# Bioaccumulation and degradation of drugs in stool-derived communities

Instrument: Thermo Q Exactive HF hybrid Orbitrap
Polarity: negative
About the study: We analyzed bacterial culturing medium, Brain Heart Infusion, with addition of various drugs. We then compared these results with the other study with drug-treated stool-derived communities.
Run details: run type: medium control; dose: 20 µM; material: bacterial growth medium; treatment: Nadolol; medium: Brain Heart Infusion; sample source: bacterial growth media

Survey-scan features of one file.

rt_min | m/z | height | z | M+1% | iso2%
2.67 | 376.136 | 2.4e5 | - | - | -
2.67 | 272.089 | 2.3e5 | - | - | -
2.67 | 302.560 | 1.6e5 | - | - | -
2.67 | 315.168 | 1.5e6 | 1 | 13 | -
2.67 | 278.125 | 1.3e6 | - | - | -
2.67 | 560.240 | 1.3e6 | - | - | -
2.67 | 525.232 | 1.2e6 | - | - | -
2.67 | 544.263 | 1.1e6 | 1 | 25 | -
2.67 | 522.231 | 8.9e5 | - | - | -
2.67 | 470.151 | 8.6e5 | - | - | -
2.67 | 155.045 | 7.5e5 | - | - | -
2.67 | 187.941 | 7.4e5 | - | - | -
2.67 | 498.231 | 7.2e5 | - | - | -
2.67 | 205.035 | 6.7e5 | - | - | -
2.67 | 422.142 | 6.2e5 | - | - | -
2.67 | 130.050 | 6.1e5 | - | - | -
2.67 | 283.152 | 5.6e5 | - | - | -
2.67 | 484.215 | 5.3e5 | - | - | -
2.67 | 573.268 | 5.1e5 | 1 | 60 | -
2.67 | 417.199 | 4.9e5 | - | - | -
2.67 | 357.142 | 4.0e5 | - | - | -
2.67 | 313.115 | 4.0e5 | - | - | -
2.67 | 272.078 | 3.6e5 | - | - | -
2.67 | 447.209 | 3.3e5 | - | - | -
2.67 | 486.257 | 3.2e5 | - | - | -
2.67 | 372.139 | 2.8e5 | - | - | -
2.67 | 398.204 | 2.7e5 | - | - | -
2.67 | 529.263 | 2.7e5 | - | - | -
2.67 | 490.252 | 2.4e5 | - | - | -
2.67 | 276.073 | 2.2e5 | - | - | -
2.67 | 392.118 | 2.1e5 | - | - | -
2.67 | 61.032 | 2.0e5 | - | - | -
2.67 | 112.963 | 1.6e5 | - | - | -
2.67 | 110.987 | 1.6e5 | - | - | -
2.68 | 421.183 | 1.4e6 | 1 | 20 | -
2.68 | 435.189 | 1.2e6 | 1 | 29 | -
2.68 | 263.071 | 1.2e6 | - | - | -
2.68 | 191.055 | 8.7e5 | - | - | -
2.68 | 358.125 | 5.8e5 | - | - | -
2.68 | 289.141 | 4.4e5 | - | - | -
2.68 | 269.137 | 3.6e5 | - | - | -
2.68 | 744.341 | 3.1e5 | - | - | -
2.68 | 262.057 | 3.1e5 | - | - | -
2.68 | 234.062 | 2.7e5 | - | - | -
2.68 | 354.105 | 2.3e5 | - | - | -
2.69 | 526.216 | 9.5e5 | 1 | 30 | -
2.69 | 413.205 | 1.5e5 | - | - | -
2.70 | 292.140 | 3.5e5 | - | - | -
2.70 | 495.258 | 2.8e5 | - | - | -
2.70 | 484.241 | 1.3e6 | 1 | 23 | -
2.70 | 226.039 | 1.2e6 | - | - | -
2.70 | 68.995 | 8.3e5 | - | - | -
2.70 | 186.038 | 6.2e5 | - | - | -
2.70 | 259.091 | 6.1e5 | - | - | -
2.70 | 317.136 | 5.0e5 | - | - | -
2.70 | 61.279 | 3.2e5 | - | - | -
2.70 | 458.226 | 3.1e5 | - | - | -
2.70 | 61.278 | 3.0e5 | - | - | -
2.70 | 210.991 | 2.9e5 | - | - | -
2.70 | 217.976 | 2.6e5 | - | - | -
2.70 | 396.054 | 2.5e5 | - | - | -
2.70 | 258.979 | 2.3e5 | - | - | -
2.70 | 216.051 | 2.3e5 | - | - | -
2.70 | 271.057 | 2.1e5 | - | - | -
2.70 | 128.959 | 1.7e5 | - | - | -
2.71 | 309.109 | 1.5e6 | - | - | -
2.71 | 256.130 | 1.4e6 | - | - | -
2.71 | 628.311 | 1.3e6 | 1 | 45 | -
2.71 | 72.008 | 1.1e6 | - | - | -
2.71 | 171.077 | 1.0e6 | - | - | -
2.71 | 753.380 | 1.0e6 | 1 | 33 | -
2.71 | 298.114 | 9.4e5 | - | - | -
2.71 | 182.057 | 8.0e5 | - | - | -
2.71 | 267.099 | 7.3e5 | 1 | 21 | -
2.71 | 331.162 | 6.2e5 | - | - | -
2.71 | 379.172 | 6.2e5 | - | - | -
2.71 | 476.152 | 5.7e5 | - | - | -
2.71 | 119.047 | 5.7e5 | - | - | -
2.71 | 349.162 | 5.4e5 | - | - | -
2.71 | 140.966 | 5.0e5 | - | - | -
2.71 | 266.078 | 4.1e5 | - | - | -
2.71 | 459.210 | 3.7e5 | - | - | -
2.71 | 201.099 | 3.7e5 | - | - | -
2.71 | 663.300 | 3.0e5 | - | - | -
2.71 | 206.067 | 2.9e5 | - | - | -
2.71 | 276.102 | 2.8e5 | - | - | -
2.71 | 275.125 | 2.5e5 | - | - | -
2.71 | 115.087 | 2.4e5 | - | - | -
2.71 | 313.152 | 2.4e5 | - | - | -
2.71 | 335.146 | 2.4e5 | - | - | -
2.71 | 246.111 | 2.3e5 | - | - | -
2.71 | 300.084 | 1.9e5 | - | - | -
2.71 | 359.108 | 1.9e5 | - | - | -
2.71 | 260.114 | 1.8e5 | - | - | -
2.71 | 334.108 | 1.6e5 | - | - | -
2.71 | 113.925 | 1.6e5 | - | - | -
2.71 | 206.049 | 1.5e5 | - | - | -
2.71 | 144.045 | 1.3e5 | - | - | -
2.72 | 369.043 | 1.5e6 | - | - | -
2.72 | 295.094 | 1.4e6 | - | - | -
2.72 | 288.120 | 8.5e5 | - | - | -
2.72 | 344.110 | 6.0e5 | - | - | -
2.72 | 294.110 | 3.0e5 | - | - | -
2.72 | 380.146 | 2.8e5 | - | - | -
2.72 | 357.178 | 2.5e5 | - | - | -
2.72 | 372.105 | 2.5e5 | - | - | -
2.72 | 165.074 | 1.9e5 | - | - | -
2.72 | 415.147 | 1.8e5 | - | - | -
2.72 | 544.225 | 1.8e5 | - | - | -
2.72 | 112.040 | 1.6e5 | - | - | -
2.72 | 542.162 | 1.5e5 | - | - | -
2.72 | 811.422 | 8.6e5 | 1 | 44 | -
2.72 | 569.294 | 4.3e5 | - | - | -
2.72 | 607.214 | 4.3e5 | - | - | -
2.72 | 660.312 | 4.2e5 | - | - | -
2.72 | 470.190 | 3.9e5 | - | - | -
2.72 | 366.131 | 3.5e5 | - | - | -
2.72 | 263.107 | 2.7e5 | - | - | -
2.72 | 383.167 | 2.3e5 | - | - | -
2.72 | 420.199 | 2.2e5 | - | - | -
2.72 | 557.221 | 2.0e5 | - | - | -
2.72 | 132.066 | 1.6e5 | - | - | -
2.72 | 408.141 | 1.3e5 | - | - | -
2.73 | 489.203 | 1.2e6 | 1 | 19 | -
2.73 | 163.024 | 7.5e5 | - | - | -
2.73 | 385.137 | 6.4e5 | - | - | -
2.73 | 456.210 | 5.0e5 | - | - | -
2.73 | 866.391 | 3.3e5 | 1 | 54 | -
2.73 | 330.094 | 2.7e5 | - | - | -
2.73 | 530.247 | 1.6e5 | - | - | -
2.73 | 235.046 | 1.4e5 | - | - | -
2.73 | 145.923 | 1.3e5 | - | - | -
2.74 | 543.279 | 1.3e6 | 1 | 24 | -
2.74 | 422.178 | 5.5e5 | - | - | -
2.74 | 371.121 | 5.1e5 | - | - | -
2.74 | 188.056 | 3.7e5 | - | - | -
2.74 | 241.131 | 3.6e5 | - | - | -
2.74 | 478.191 | 3.5e5 | - | - | -
2.74 | 514.252 | 3.2e5 | - | - | -
2.74 | 336.121 | 3.1e5 | - | - | -
2.74 | 160.061 | 2.8e5 | - | - | -
2.74 | 410.106 | 2.8e5 | - | - | -
2.74 | 261.073 | 2.4e5 | - | - | -
2.74 | 204.051 | 2.3e5 | - | - | -
2.74 | 352.064 | 2.1e5 | - | - | -
2.74 | 173.056 | 2.1e5 | - | - | -
2.74 | 358.124 | 1.8e5 | - | - | -
2.74 | 355.162 | 1.7e5 | - | - | -
2.74 | 347.146 | 1.5e5 | - | - | -
2.74 | 91.050 | 1.3e5 | - | - | -
2.75 | 413.070 | 1.4e6 | 1 | 13 | -
2.75 | 308.125 | 9.0e5 | - | - | -
2.75 | 317.098 | 6.9e5 | - | - | -
2.75 | 374.119 | 3.9e5 | - | - | -
2.75 | 296.102 | 3.6e5 | - | - | -
2.75 | 476.215 | 3.2e5 | - | - | -
2.75 | 216.099 | 3.2e5 | - | - | -
2.75 | 359.194 | 3.1e5 | - | - | -
2.75 | 541.263 | 2.9e5 | - | - | -
2.75 | 351.141 | 2.7e5 | - | - | -
2.75 | 213.088 | 2.5e5 | - | - | -
2.75 | 386.059 | 2.4e5 | - | - | -
2.75 | 551.222 | 2.3e5 | - | - | -
2.75 | 323.121 | 2.1e5 | - | - | -
2.75 | 566.752 | 1.9e5 | - | - | -
2.75 | 314.136 | 1.9e5 | - | - | -
2.75 | 197.012 | 1.8e5 | - | - | -
2.75 | 488.237 | 1.5e5 | - | - | -
2.75 | 210.088 | 1.3e6 | - | - | -
2.75 | 209.066 | 1.1e6 | - | - | -
2.75 | 685.319 | 1.0e6 | 2 | 51 | -
2.75 | 357.251 | 5.4e5 | - | - | -
2.75 | 341.109 | 5.1e5 | - | - | -
2.75 | 560.258 | 5.1e5 | - | - | -
2.75 | 261.099 | 2.8e5 | - | - | -
2.75 | 361.173 | 2.6e5 | - | - | -
2.75 | 324.120 | 2.4e5 | - | - | -
2.75 | 355.235 | 2.0e5 | - | - | -
2.75 | 264.073 | 1.6e5 | - | - | -
2.75 | 343.126 | 1.5e5 | - | - | -
2.75 | 507.157 | 1.3e5 | - | - | -
2.76 | 506.274 | 3.2e5 | - | - | -
2.76 | 343.235 | 2.4e5 | - | - | -
2.76 | 657.323 | 2.3e5 | - | - | -
2.76 | 420.235 | 2.2e5 | - | - | -
2.76 | 455.102 | 2.1e5 | - | - | -
2.76 | 190.928 | 1.4e5 | - | - | -
2.76 | 476.236 | 1.3e5 | - | - | -
2.77 | 210.991 | 1.4e6 | - | - | -
2.77 | 270.121 | 6.3e5 | - | - | -
2.77 | 746.357 | 5.3e5 | 1 | 44 | -
2.77 | 430.194 | 4.1e5 | - | - | -
2.77 | 444.210 | 3.5e5 | - | - | -
2.77 | 473.153 | 2.4e5 | - | - | -
2.77 | 716.348 | 2.4e5 | - | - | -
2.77 | 307.115 | 2.4e5 | - | - | -
2.77 | 366.215 | 2.4e5 | - | - | -
2.77 | 325.017 | 2.3e5 | - | - | -
2.77 | 583.201 | 2.3e5 | - | - | -
2.77 | 357.105 | 1.6e5 | - | - | -
2.78 | 284.136 | 9.3e5 | - | - | -
2.78 | 224.023 | 6.9e5 | - | - | -
2.78 | 166.034 | 4.7e5 | - | - | -
2.78 | 251.078 | 4.4e5 | - | - | -
2.78 | 691.236 | 3.9e5 | 1 | 41 | -
2.78 | 645.311 | 2.3e5 | - | - | -
2.78 | 224.077 | 2.2e5 | - | - | -
2.78 | 216.110 | 2.2e5 | - | - | -
2.78 | 452.179 | 2.0e5 | - | - | -
2.78 | 339.087 | 1.4e5 | - | - | -
2.78 | 229.083 | 1.2e6 | - | - | -
2.78 | 428.215 | 6.9e5 | - | - | -
2.78 | 320.173 | 5.4e5 | - | - | -
2.78 | 338.184 | 5.2e5 | - | - | -
2.78 | 572.115 | 4.2e5 | 1 | 21 | -
2.78 | 500.237 | 3.7e5 | - | - | -
2.78 | 385.257 | 3.1e5 | - | - | -
2.78 | 343.162 | 1.9e5 | - | - | -
2.78 | 294.110 | 1.5e5 | - | - | -
2.79 | 201.088 | 1.5e6 | 1 | 9 | -
2.79 | 517.214 | 1.3e6 | 1 | 30 | -
2.79 | 387.189 | 9.4e5 | 1 | 20 | -
2.79 | 513.232 | 4.0e5 | - | - | -
2.79 | 263.071 | 3.9e5 | - | - | -
2.79 | 407.168 | 3.8e5 | 1 | 26 | -
2.79 | 444.174 | 2.1e5 | - | - | -
2.79 | 278.088 | 2.1e5 | - | - | -
2.79 | 325.125 | 1.4e5 | - | - | -
2.80 | 373.173 | 1.5e6 | - | - | -
2.80 | 504.147 | 1.3e6 | 1 | 19 | -
2.80 | 290.136 | 1.1e6 | - | - | -
2.80 | 431.179 | 7.6e5 | 1 | 21 | -
2.80 | 188.104 | 7.1e5 | - | - | -
2.80 | 429.199 | 6.8e5 | - | - | -
2.80 | 180.981 | 5.0e5 | - | - | -
2.80 | 353.183 | 4.5e5 | - | - | -
2.80 | 447.210 | 3.7e5 | - | - | -
2.80 | 287.136 | 3.3e5 | - | - | -
2.80 | 406.183 | 3.2e5 | - | - | -
2.80 | 369.043 | 3.2e5 | - | - | -
2.80 | 402.165 | 3.2e5 | - | - | -
2.80 | 210.007 | 2.8e5 | - | - | -
2.80 | 216.051 | 2.6e5 | - | - | -
2.80 | 327.167 | 2.4e5 | - | - | -
2.80 | 264.109 | 2.4e5 | - | - | -
2.80 | 303.083 | 2.4e5 | - | - | -
2.80 | 435.236 | 2.3e5 | - | - | -
2.80 | 571.273 | 2.2e5 | - | - | -
2.80 | 357.226 | 2.2e5 | - | - | -
2.80 | 272.125 | 1.9e5 | - | - | -
2.80 | 172.022 | 1.9e5 | - | - | -
2.80 | 262.093 | 1.5e5 | - | - | -
2.80 | 379.136 | 1.4e5 | - | - | -
2.80 | 74.024 | 1.4e6 | - | - | -
2.80 | 392.114 | 1.2e6 | 1 | 16 | -
2.80 | 253.131 | 1.1e6 | - | - | -
2.80 | 191.029 | 1.0e6 | - | - | -
2.80 | 304.151 | 8.9e5 | - | - | -
2.80 | 72.008 | 5.6e5 | - | - | -
2.80 | 399.054 | 4.7e5 | - | - | -
2.80 | 182.996 | 4.3e5 | - | - | -
2.80 | 365.157 | 3.8e5 | - | - | -
2.80 | 180.077 | 3.7e5 | - | - | -
2.80 | 549.088 | 3.3e5 | - | - | -
2.80 | 445.194 | 3.2e5 | - | - | -
2.80 | 105.031 | 3.2e5 | - | - | -
2.80 | 295.094 | 3.2e5 | - | - | -
2.80 | 474.221 | 2.3e5 | - | - | -
2.80 | 331.178 | 1.9e5 | - | - | -
2.80 | 300.120 | 1.6e5 | - | - | -
2.80 | 124.040 | 1.5e5 | - | - | -
2.80 | 308.045 | 1.4e5 | - | - | -
2.81 | 100.933 | 1.2e6 | - | - | -
2.81 | 403.149 | 1.0e6 | - | - | -
2.81 | 546.735 | 7.1e5 | - | - | -
2.81 | 389.168 | 6.9e5 | - | - | -
2.81 | 238.987 | 5.8e5 | - | - | -
2.81 | 604.248 | 5.6e5 | - | - | -
2.81 | 502.216 | 3.8e5 | - | - | -
2.81 | 278.125 | 2.4e5 | - | - | -
2.81 | 237.062 | 1.8e5 | - | - | -
2.81 | 148.061 | 1.6e5 | - | - | -
2.82 | 147.042 | 1.4e6 | - | - | -
2.82 | 87.008 | 9.0e5 | - | - | -
2.82 | 183.970 | 9.0e5 | - | - | -
2.82 | 195.992 | 8.2e5 | - | - | -
2.82 | 246.109 | 7.5e5 | - | - | -
2.82 | 629.309 | 7.0e5 | - | - | -
2.82 | 145.551 | 6.9e5 | - | - | -
2.82 | 146.542 | 6.6e5 | - | - | -
2.82 | 315.081 | 6.4e5 | - | - | -
2.82 | 586.285 | 5.7e5 | - | - | -
2.82 | 88.987 | 5.6e5 | - | - | -
2.82 | 297.086 | 5.3e5 | - | - | -
2.82 | 111.019 | 5.2e5 | - | - | -
2.82 | 85.028 | 5.1e5 | - | - | -
2.82 | 95.024 | 4.1e5 | - | - | -
2.82 | 132.042 | 3.9e5 | - | - | -
2.82 | 190.280 | 3.5e5 | - | - | -
2.82 | 658.307 | 3.2e5 | - | - | -
2.82 | 345.050 | 3.2e5 | - | - | -
2.82 | 405.071 | 3.0e5 | - | - | -
2.82 | 529.263 | 2.8e5 | - | - | -
2.82 | 268.050 | 2.2e5 | - | - | -
2.82 | 138.984 | 1.4e6 | - | - | -
2.82 | 220.082 | 1.2e6 | - | - | -
2.82 | 191.011 | 9.9e5 | - | - | -
2.82 | 293.099 | 7.3e5 | - | - | -
2.82 | 279.018 | 7.3e5 | - | - | -
2.82 | 374.169 | 6.3e5 | - | - | -
2.82 | 201.981 | 5.2e5 | - | - | -
2.82 | 191.003 | 4.2e5 | - | - | -
2.82 | 676.307 | 4.1e5 | - | - | -
2.82 | 393.994 | 3.7e5 | - | - | -
2.82 | 443.080 | 3.6e5 | - | - | -
2.82 | 94.994 | 3.5e5 | - | - | -
2.82 | 383.115 | 3.3e5 | - | - | -
2.82 | 404.187 | 3.2e5 | - | - | -
2.82 | 191.974 | 2.8e5 | - | - | -
2.82 | 368.194 | 2.6e5 | - | - | -
2.82 | 296.027 | 2.4e5 | - | - | -
2.82 | 185.006 | 2.3e5 | - | - | -
2.82 | 419.131 | 2.3e5 | - | - | -
2.82 | 247.039 | 1.5e5 | - | - | -
2.83 | 280.104 | 1.3e6 | 1 | 15 | -
2.83 | 417.163 | 9.5e5 | - | - | -
2.83 | 345.141 | 5.5e5 | - | - | -
2.83 | 289.068 | 3.5e5 | - | - | -
2.83 | 602.196 | 3.4e5 | - | - | -
2.83 | 111.030 | 1.4e5 | - | - | -
2.84 | 174.088 | 1.3e6 | - | - | -
2.84 | 131.082 | 5.7e5 | - | - | -
2.84 | 387.237 | 2.6e5 | - | - | -
2.84 | 190.035 | 2.1e5 | - | - | -
2.84 | 523.325 | 1.4e6 | 1 | 40 | -
2.84 | 318.131 | 1.4e6 | 1 | 17 | -
2.84 | 393.153 | 9.2e5 | - | - | -
2.84 | 202.083 | 8.4e5 | - | - | -
2.84 | 343.210 | 7.5e5 | - | - | -
2.84 | 308.099 | 7.4e5 | - | - | -
2.84 | 193.035 | 6.8e5 | - | - | -
2.84 | 456.210 | 6.2e5 | 1 | 25 | -
2.84 | 329.219 | 5.1e5 | - | - | -
2.84 | 324.168 | 4.5e5 | - | - | -
2.84 | 337.125 | 3.5e5 | - | - | -
2.84 | 574.213 | 3.3e5 | - | - | -
2.84 | 343.235 | 2.3e5 | - | - | -
2.84 | 319.115 | 2.1e5 | - | - | -
2.84 | 291.120 | 1.9e5 | - | - | -
2.84 | 99.925 | 1.3e5 | - | - | -
2.85 | 315.204 | 1.1e6 | 1 | 11 | -
2.85 | 171.006 | 9.9e5 | - | - | -
2.85 | 276.120 | 7.0e5 | - | - | -
2.85 | 293.049 | 5.0e5 | - | - | -
2.85 | 274.105 | 4.3e5 | - | - | -
2.85 | 235.076 | 3.9e5 | - | - | -
2.85 | 401.215 | 3.5e5 | - | - | -
2.85 | 215.032 | 3.1e5 | - | - | -
2.85 | 561.215 | 2.6e5 | - | - | -
2.85 | 504.231 | 2.2e5 | - | - | -
2.85 | 415.184 | 2.0e5 | - | - | -
2.85 | 423.153 | 1.7e5 | - | - | -
2.86 | 210.991 | 1.2e6 | - | - | -
2.86 | 547.227 | 8.9e5 | 2 | 59 | -
2.86 | 511.098 | 5.8e5 | - | - | -
2.86 | 559.199 | 5.3e5 | - | - | -
2.86 | 701.274 | 4.1e5 | - | - | -
2.86 | 385.173 | 4.0e5 | - | - | -
2.86 | 415.231 | 3.9e5 | - | - | -
2.86 | 473.163 | 3.7e5 | - | - | -
2.86 | 674.263 | 3.0e5 | - | - | -
2.86 | 537.168 | 2.7e5 | - | - | -
2.86 | 367.136 | 1.9e5 | - | - | -
2.86 | 372.105 | 1.4e5 | - | - | -
2.87 | 589.210 | 1.3e6 | - | - | -
2.87 | 341.109 | 1.2e6 | 1 | 16 | -
2.87 | 545.184 | 1.1e6 | - | - | -
2.87 | 377.086 | 1.1e6 | - | - | -
2.87 | 729.232 | 8.4e5 | - | - | -
2.87 | 459.045 | 6.1e5 | - | - | -
2.87 | 96.778 | 4.4e5 | - | - | -
2.87 | 513.122 | 4.0e5 | - | - | -
2.87 | 96.780 | 3.7e5 | - | - | -
2.87 | 173.925 | 2.8e5 | - | - | -
2.87 | 601.212 | 2.7e5 | - | - | -
2.87 | 122.071 | 2.6e5 | - | - | -
2.87 | 166.062 | 2.2e5 | - | - | -
2.87 | 618.237 | 2.1e5 | - | - | -
2.87 | 592.211 | 1.9e5 | - | - | -
2.87 | 446.152 | 1.4e5 | - | - | -
2.87 | 403.183 | 1.5e6 | - | - | -
2.87 | 431.104 | 1.2e6 | 1 | 20 | -
2.87 | 558.216 | 1.1e6 | - | - | -
2.87 | 354.178 | 9.7e5 | - | - | -
2.87 | 228.064 | 7.2e5 | - | - | -
2.87 | 722.301 | 6.5e5 | 1 | 46 | -
2.87 | 250.093 | 5.0e5 | - | - | -
2.87 | 373.192 | 4.8e5 | - | - | -
2.87 | 598.285 | 4.8e5 | - | - | -
2.87 | 167.997 | 3.9e5 | - | - | -
